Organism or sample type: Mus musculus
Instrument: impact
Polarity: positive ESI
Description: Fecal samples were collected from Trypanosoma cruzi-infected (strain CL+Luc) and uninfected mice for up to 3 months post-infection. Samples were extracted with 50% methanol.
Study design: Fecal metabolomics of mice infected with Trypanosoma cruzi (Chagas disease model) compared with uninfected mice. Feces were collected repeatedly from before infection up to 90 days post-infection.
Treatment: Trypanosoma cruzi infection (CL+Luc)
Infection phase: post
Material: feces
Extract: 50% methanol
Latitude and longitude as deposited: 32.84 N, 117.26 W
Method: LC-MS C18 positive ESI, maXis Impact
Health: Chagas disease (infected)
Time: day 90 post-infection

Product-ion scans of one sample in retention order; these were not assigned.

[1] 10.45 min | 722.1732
strong (>30%): 117.0958 175.1373 389.2550 432.2716 447.2940 461.2932 505.3353 563.3772 621.4189 679.4604

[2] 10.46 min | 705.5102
strong (>30%): 99.0851 117.0952 157.1259 175.1363 389.2523 447.2932 505.3337 563.3762 621.4178 679.4580

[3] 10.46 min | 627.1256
strong (>30%): 117.0953 175.1362 380.2491 389.2535 409.2688 438.2897 447.2925 505.3356 563.3773 621.4180

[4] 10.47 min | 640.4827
strong (>30%): 117.0955 389.2518 431.2811 433.2779 447.2940 491.3206 505.3343 549.3621 563.3765 621.4171

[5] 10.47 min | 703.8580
strong (>30%): 117.0954 175.1367 389.2515 447.2943 505.3353 563.3762 679.4565 701.4649 701.8022 702.1357

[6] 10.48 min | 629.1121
strong (>30%): 117.0954 175.1363 389.2523 409.2694 438.2902 447.2933 467.3106 505.3353 563.3754 621.4199

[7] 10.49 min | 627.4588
strong (>30%): 117.0950 175.1361 389.2530 409.2682 438.2889 447.2935 467.3089 505.3352 563.3764 621.4166

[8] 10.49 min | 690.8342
strong (>30%): 117.0955 175.1369 389.2505 447.2935 463.2887 505.3329 563.3740 621.4192 637.4131 679.4594

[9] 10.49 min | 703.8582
strong (>30%): 117.0953 175.1364 389.2516 447.2939 468.3012 505.3340 679.4581 701.4648 701.7997 702.1354

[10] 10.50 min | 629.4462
strong (>30%): 117.0949 380.2486 389.2518 409.2682 438.2908 447.2943 467.3107 505.3349 563.3763 621.4176

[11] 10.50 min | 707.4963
strong (>30%): 117.0953 389.2526 439.2810 447.2932 468.3015 497.3216 505.3341 563.3752 621.4178 679.4581

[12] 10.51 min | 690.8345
strong (>30%): 117.0954 157.1262 175.1357 389.2531 447.2932 463.2886 505.3348 563.3747 621.4183 679.4595

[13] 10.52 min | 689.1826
strong (>30%): 117.0958 175.1373 389.2520 447.2936 475.3088 505.3352 563.3751 621.4178 637.4127 679.4578

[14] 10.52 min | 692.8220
strong (>30%): 117.0957 175.1363 389.2516 417.2653 446.2879 447.2928 505.3356 563.3776 621.4183 679.4590

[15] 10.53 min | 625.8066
strong (>30%): 117.0950 175.1368 389.2522 409.2682 438.2899 447.2941 467.3111 505.3358 563.3769 621.4192

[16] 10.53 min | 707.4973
strong (>30%): 117.0952 389.2516 410.2618 447.2921 468.2988 497.3199 505.3353 563.3753 621.4179 679.4594

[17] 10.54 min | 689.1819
strong (>30%): 117.0955 175.1362 389.2525 405.2471 447.2933 463.2870 505.3338 563.3755 621.4160 679.4581

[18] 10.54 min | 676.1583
strong (>30%): 117.0952 175.1364 389.2515 419.2611 447.2926 477.3029 505.3337 563.3755 621.4178 651.4272

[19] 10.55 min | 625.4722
strong (>30%): 117.0953 175.1364 389.2518 409.2682 438.2878 447.2923 467.3105 505.3337 563.3757 621.4172

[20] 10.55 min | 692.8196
strong (>30%): 117.0953 389.2516 405.2482 417.2654 446.2867 447.2927 505.3354 563.3749 621.4162 679.4587

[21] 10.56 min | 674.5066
strong (>30%): 117.0954 175.1364 389.2516 419.2622 447.2926 477.3047 505.3336 563.3770 621.4172 651.4267

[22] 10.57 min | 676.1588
strong (>30%): 117.0956 175.1371 389.2516 419.2630 447.2940 505.3350 535.3472 563.3767 621.4189 651.4293

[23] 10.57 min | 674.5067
strong (>30%): 117.0956 175.1369 389.2536 419.2624 447.2934 453.2948 505.3362 563.3755 621.4173 651.4283

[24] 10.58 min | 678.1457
strong (>30%): 389.2515 395.2532 419.2640 424.2732 447.2940 453.2947 482.3165 505.3354 563.3773 621.4187

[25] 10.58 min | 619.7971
strong (>30%): 117.0958 175.1367 389.2534 409.2679 438.2902 447.2922 467.3104 505.3342 563.3742
medium (5-30%): 331.2098

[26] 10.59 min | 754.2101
strong (>30%): 99.0847 115.0804 117.0958 157.1261 175.1363 233.1786 505.3356 563.3728 621.4180 750.8348

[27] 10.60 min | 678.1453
strong (>30%): 117.0959 389.2519 424.2757 447.2946 453.2969 482.3173 505.3371 563.3766 621.4208 651.4303

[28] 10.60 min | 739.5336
strong (>30%): 99.0856 115.0804 117.0961 157.1263 175.1364 233.1784 447.2915 735.8260 736.1614 736.4968

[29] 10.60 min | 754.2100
strong (>30%): 117.0960 157.1269 175.1370 233.1783 447.2948 505.3357 621.4196 679.4606 750.4999 750.8372

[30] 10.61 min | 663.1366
strong (>30%): 117.0957 389.2546 433.2787 447.2936 460.3050 491.3198 505.3381 563.3781 607.4040 621.4164

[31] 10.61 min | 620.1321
strong (>30%): 117.0962 175.1372 380.2453 389.2535 409.2694 438.2901 447.2944 467.3106 505.3361 563.3789

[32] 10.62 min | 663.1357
strong (>30%): 117.0958 389.2521 431.2828 433.2790 438.2900 447.2941 505.3378 563.3766 607.4050 621.4193

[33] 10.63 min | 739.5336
strong (>30%): 99.0856 117.0951 157.1258 175.1368 233.1786 447.2950 505.3362 679.4592 736.4951 737.5016

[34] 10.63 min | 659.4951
strong (>30%): 117.0950 175.1368 389.2522 433.2793 447.2953 491.3194 505.3348 549.3619 607.4036 621.4203

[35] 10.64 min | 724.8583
strong (>30%): 99.0852 115.0797 117.0957 157.1262 175.1367 447.2950 621.4156 721.4850 721.8219 722.1566

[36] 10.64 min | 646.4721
strong (>30%): 117.0956 389.2527 438.2894 447.2938 505.3341 563.3784 621.4190 643.4359 643.7721 644.1052

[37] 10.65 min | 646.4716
strong (>30%): 117.0963 175.1370 389.2535 409.2688 447.2940 505.3354 563.3779 621.4180 643.4366 643.7726

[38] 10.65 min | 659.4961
strong (>30%): 117.0954 175.1364 389.2533 433.2782 447.2931 491.3194 505.3357 563.3777 607.4023 621.4189

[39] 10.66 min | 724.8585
strong (>30%): 115.0801 117.0956 157.1257 175.1368 233.1774 447.2938 563.3768 679.4599 721.4847 721.8203

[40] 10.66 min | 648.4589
strong (>30%): 117.0956 380.2487 389.2523 409.2708 438.2888 447.2933 467.3097 505.3369 563.3756 621.4162

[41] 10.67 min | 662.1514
strong (>30%): 117.0958 175.1368 389.2523 431.2812 433.2781 447.2941 491.3206 505.3357 563.3766 621.4177

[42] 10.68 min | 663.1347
strong (>30%): 117.0955 389.2534 431.2832 433.2786 447.2946 491.3208 505.3358 563.3769 607.4050 621.4194

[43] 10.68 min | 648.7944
strong (>30%): 117.0958 389.2522 409.2688 438.2907 447.2957 467.3110 496.3318 505.3375 563.3774 621.4196

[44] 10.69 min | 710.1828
strong (>30%): 99.0857 117.0960 175.1375 233.1786 405.2488 447.2952 505.3370 563.3777 621.4178 707.1445

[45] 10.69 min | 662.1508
strong (>30%): 117.0957 175.1368 389.2529 433.2789 447.2944 491.3203 505.3355 563.3776 607.4028 621.4182

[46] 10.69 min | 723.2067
strong (>30%): 117.0961 175.1370 233.1783 447.2954 505.3358 621.4185 679.4625 720.8136 721.1489 721.4835

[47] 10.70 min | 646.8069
strong (>30%): 117.0955 380.2487 389.2538 409.2688 438.2893 447.2944 467.3105 505.3366 563.3785 621.4199

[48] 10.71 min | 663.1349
strong (>30%): 117.0958 389.2534 431.2806 433.2792 447.2943 491.3217 505.3370 563.3766 607.4036 621.4199

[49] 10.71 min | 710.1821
strong (>30%): 99.0856 117.0957 175.1372 233.1776 447.2936 505.3381 563.3798 621.4207 679.4625 695.4587

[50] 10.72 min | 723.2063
strong (>30%): 117.0960 175.1369 447.2946 505.3342 563.3766 621.4189 679.4599 720.8155 721.1510 721.4837

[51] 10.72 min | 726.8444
strong (>30%): 117.0954 175.1371 410.2610 439.2817 447.2946 468.3013 497.3205 505.3364 563.3771 621.4222

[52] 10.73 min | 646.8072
strong (>30%): 117.0957 175.1372 389.2534 409.2703 438.2915 447.2943 467.3116 505.3375 563.3782 621.4197

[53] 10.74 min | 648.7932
strong (>30%): 117.0957 380.2484 389.2541 409.2697 438.2904 447.2949 467.3121 505.3373 563.3778 621.4203

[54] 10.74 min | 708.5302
strong (>30%): 117.0956 175.1368 389.2537 446.2867 447.2950 475.3078 505.3358 563.3777 621.4201 679.4601

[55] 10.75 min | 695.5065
strong (>30%): 117.0963 175.1367 389.2533 447.2962 453.2953 477.3052 505.3375 621.4203 679.4605 692.4702

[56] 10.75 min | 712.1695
strong (>30%): 117.0958 175.1375 389.2548 417.2669 447.2939 475.3089 505.3358 563.3794 621.4184 679.4614

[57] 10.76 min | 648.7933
strong (>30%): 380.2495 389.2532 409.2708 438.2915 447.2958 467.3127 496.3340 505.3373 563.3782 621.4198

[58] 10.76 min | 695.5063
strong (>30%): 117.0959 175.1370 389.2526 419.2638 447.2963 477.3055 505.3364 563.3782 621.4219 679.4629

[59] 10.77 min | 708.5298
strong (>30%): 117.0962 175.1373 389.2545 446.2882 447.2947 505.3376 563.3788 621.4199 679.4623 706.4770

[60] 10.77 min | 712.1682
strong (>30%): 117.0956 417.2683 438.2908 446.2881 447.2949 475.3098 505.3372 563.3794 621.4226 679.4609

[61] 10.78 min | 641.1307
strong (>30%): 117.0960 175.1369 389.2544 409.2693 438.2896 447.2947 467.3120 505.3363 563.3784 621.4199

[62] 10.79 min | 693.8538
strong (>30%): 117.0955 175.1361 389.2520 447.2939 453.2935 482.3151 505.3339 563.3763 621.4166 679.4589

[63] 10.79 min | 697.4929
strong (>30%): 117.0959 409.2694 424.2734 447.2921 453.2945 482.3165 505.3344 511.3346 621.4163 679.4598

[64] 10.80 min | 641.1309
strong (>30%): 117.0952 175.1361 389.2520 409.2676 438.2896 447.2932 467.3101 505.3336 563.3754 621.4177

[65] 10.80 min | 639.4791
strong (>30%): 117.0960 175.1368 389.2525 409.2688 438.2873 447.2930 467.3090 505.3342 563.3734 621.4163

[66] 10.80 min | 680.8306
strong (>30%): 117.0958 175.1360 447.2936 677.4567 677.7108 677.7927 677.9570 678.4547 678.6996 678.9498

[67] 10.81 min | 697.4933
strong (>30%): 117.0954 389.2520 419.2625 424.2743 438.2891 447.2928 453.2950 482.3166 505.3354 621.4165

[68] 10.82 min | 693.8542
strong (>30%): 117.0954 175.1365 419.2622 438.2890 447.2939 453.2964 505.3354 563.3763 621.4194 679.4594

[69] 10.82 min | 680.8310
strong (>30%): 117.0958 175.1366 389.2502 433.2782 447.2946 505.3354 621.4175 677.4559 677.7090 678.4554

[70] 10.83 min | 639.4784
strong (>30%): 117.0950 175.1363 389.2517 409.2694 438.2880 447.2946 467.3088 505.3319 563.3757 621.4199

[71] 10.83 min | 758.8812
strong (>30%): 99.0858 117.0953 157.1261 175.1359 233.1780 621.4162 737.4979 755.1697 755.5066 755.8424

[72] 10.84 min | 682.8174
strong (>30%): 117.0957 389.2534 431.2835 433.2799 438.2913 447.2950 460.3042 505.3369 621.4213 679.4618

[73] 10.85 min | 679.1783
strong (>30%): 117.0957 175.1375 389.2521 402.2636 433.2787 447.2956 505.3375 549.3632 621.4194 677.4588

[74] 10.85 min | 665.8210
strong (>30%): 447.2950 505.3361 563.3793 621.4181 662.7850 663.1224 663.4558
medium (5-30%): 117.0959 389.2538 663.7888

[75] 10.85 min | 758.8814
strong (>30%): 99.0857 115.0803 117.0957 133.0896 157.1269 175.1367 233.1788 447.2928 505.3364 621.4192

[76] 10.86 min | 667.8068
strong (>30%): 117.0959 380.2503 389.2539 409.2695 438.2918 447.2936 467.3116 505.3364 563.3785 621.4194

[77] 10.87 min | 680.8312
strong (>30%): 117.0958 175.1370 389.2539 433.2798 447.2940 505.3371 549.3619 563.3782 607.4064 665.4471

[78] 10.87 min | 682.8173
strong (>30%): 117.0965 389.2539 402.2630 431.2826 433.2793 447.2961 460.3034 489.3232 563.3773 679.4605

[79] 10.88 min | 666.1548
strong (>30%): 117.0957 389.2536 409.2698 438.2913 447.2954 467.3121 505.3357 563.3801 621.4207 663.1213

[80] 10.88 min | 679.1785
strong (>30%): 117.0962 175.1376 431.2820 433.2802 447.2944 491.3203 505.3360 563.3784 621.4198 665.4485

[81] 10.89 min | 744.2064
strong (>30%): 99.0854 117.0954 157.1266 175.1372 233.1784 447.2967 505.3363 563.3782 621.4189 737.5021

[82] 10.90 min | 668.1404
strong (>30%): 117.0962 389.2539 409.2695 438.2910 447.2959 467.3123 496.3340 505.3366 563.3778 621.4200

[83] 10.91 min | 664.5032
strong (>30%): 117.0957 380.2482 389.2541 409.2702 438.2900 447.2952 467.3105 505.3369 563.3784 621.4199

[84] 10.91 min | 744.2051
strong (>30%): 99.0854 117.0958 157.1261 175.1372 233.1792 447.2945 563.3822 621.4220 679.4634 740.8356

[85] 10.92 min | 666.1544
strong (>30%): 117.0953 175.1366 389.2536 409.2706 438.2899 447.2943 467.3113 505.3363 563.3774 621.4186

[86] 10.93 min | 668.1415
strong (>30%): 380.2485 389.2549 409.2697 438.2895 447.2951 467.3109 496.3322 505.3369 563.3786 621.4199

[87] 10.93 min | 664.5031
strong (>30%): 117.0954 389.2539 409.2694 438.2906 447.2950 467.3113 496.3317 505.3352 563.3779 621.4185

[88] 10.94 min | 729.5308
strong (>30%): 117.0956 157.1264 175.1363 233.1777 447.2954 505.3350 563.3780 621.4203 679.4611 695.4564

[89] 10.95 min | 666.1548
strong (>30%): 117.0960 175.1369 389.2545 409.2694 438.2915 447.2953 467.3125 505.3368 563.3796 621.4203

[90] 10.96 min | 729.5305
strong (>30%): 117.0959 175.1373 233.1785 405.2496 446.2909 447.2966 505.3366 621.4194 637.4156 679.4631

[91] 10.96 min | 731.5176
strong (>30%): 117.0961 175.1374 417.2683 446.2875 447.2961 475.3076 504.3305 505.3359 621.4197 679.4629

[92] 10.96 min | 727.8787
strong (>30%): 117.0960 175.1376 389.2526 446.2888 447.2952 475.3092 504.3299 505.3382 621.4212 679.4624

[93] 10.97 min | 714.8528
strong (>30%): 117.0959 175.1371 389.2539 447.2952 477.3056 505.3374 621.4168 709.4755 711.4821 711.8223

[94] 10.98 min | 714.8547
strong (>30%): 117.0957 175.1375 389.2519 419.2643 447.2948 453.2963 563.3771 621.4202 679.4613 709.4709

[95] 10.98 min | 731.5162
strong (>30%): 117.0959 409.2702 417.2673 438.2914 446.2868 447.2958 475.3091 504.3303 505.3366 679.4622

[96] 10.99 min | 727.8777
strong (>30%): 117.0954 175.1357 446.2885 447.2933 463.2894 475.3096 505.3356 563.3754 621.4196 679.4615

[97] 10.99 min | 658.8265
strong (>30%): 117.0959 175.1373 389.2539 409.2699 438.2909 447.2946 467.3116 505.3370 563.3782 621.4179

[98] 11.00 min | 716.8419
strong (>30%): 117.0953 419.2634 424.2745 438.2917 447.2944 453.2978 482.3153 505.3375 511.3393 709.4760

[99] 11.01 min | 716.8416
strong (>30%): 117.0952 389.2525 424.2758 438.2897 447.2938 453.2958 482.3142 505.3352 511.3349 621.4159

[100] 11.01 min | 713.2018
strong (>30%): 117.0952 175.1363 389.2531 419.2621 424.2757 447.2945 453.2957 505.3333 621.4170 709.4693

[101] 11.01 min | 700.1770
strong (>30%): 117.0947 447.2946 505.3344 563.3764 682.1304 696.8040 697.1442 697.4774
medium (5-30%): 175.1376 621.4182

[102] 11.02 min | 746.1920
strong (>30%): 117.0958 175.1374 409.2692 410.2616 439.2830 447.2934 497.3236 526.3427 679.4587 737.5004

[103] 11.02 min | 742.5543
strong (>30%): 117.0960 447.2930 716.1547 716.4886 716.8241
medium (5-30%): 175.1364 468.3014 563.3749 621.4165 679.4591

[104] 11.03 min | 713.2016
strong (>30%): 117.0950 175.1364 424.2732 438.2896 447.2948 453.2948 482.3144 621.4172 679.4589 709.4689

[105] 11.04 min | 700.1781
strong (>30%): 117.0954 175.1351 431.2799 433.2800 447.2929 621.4186 665.4429 679.4587 696.8020 697.1392

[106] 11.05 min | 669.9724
strong (>30%): 667.4550 667.7897 668.1241
medium (5-30%): 668.4583

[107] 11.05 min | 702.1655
strong (>30%): 117.0953 175.1360 389.2520 409.2647 431.2805 438.2895 447.2928 460.2986 489.3190 505.3352

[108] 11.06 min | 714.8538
strong (>30%): 117.0957 175.1370 419.2627 447.2957 477.3054 482.3156 505.3363 563.3786 621.4190 679.4606

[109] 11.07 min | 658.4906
strong (>30%): 117.0953 175.1367 389.2530 438.2908 447.2929 467.3159 505.3346 563.3775 621.4186 655.6932

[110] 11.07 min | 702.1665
strong (>30%): 117.0956 402.2606 409.2687 438.2903 447.2939 460.3052 489.3246 505.3349 518.3453 679.4612

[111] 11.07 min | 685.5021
strong (>30%): 682.1319 682.4659 682.8022
medium (5-30%): 117.0955 447.2943 505.3345 621.4221 667.4587 679.4609 683.1346

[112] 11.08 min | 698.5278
strong (>30%): 117.0955 175.1371 389.2521 431.2821 433.2789 438.2896 447.2941 460.3037 467.3091 679.4603

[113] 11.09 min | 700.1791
strong (>30%): 117.0956 175.1366 389.2527 433.2799 447.2939 491.3179 505.3350 621.4203 665.4448 679.4614

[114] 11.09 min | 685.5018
strong (>30%): 389.2523 447.2944 505.3372 563.3780 679.4591 682.1335 682.4648 682.8027 683.1337
medium (5-30%): 438.2903

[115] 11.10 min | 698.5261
strong (>30%): 117.0954 175.1364 389.2538 433.2782 447.2951 460.3011 505.3365 563.3792 621.4184 679.4590

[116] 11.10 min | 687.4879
strong (>30%): 380.2491 389.2533 409.2679 438.2905 447.2935 496.3322 505.3354 563.3787 621.4185 679.4612

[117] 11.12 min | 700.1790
strong (>30%): 117.0949 175.1364 431.2794 433.2773 447.2930 460.3025 563.3754 607.3996 621.4169 679.4562

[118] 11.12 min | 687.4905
strong (>30%): 380.2482 389.2512 409.2683 438.2880 447.2926 467.3089 496.3294 505.3340 621.4181 679.4565
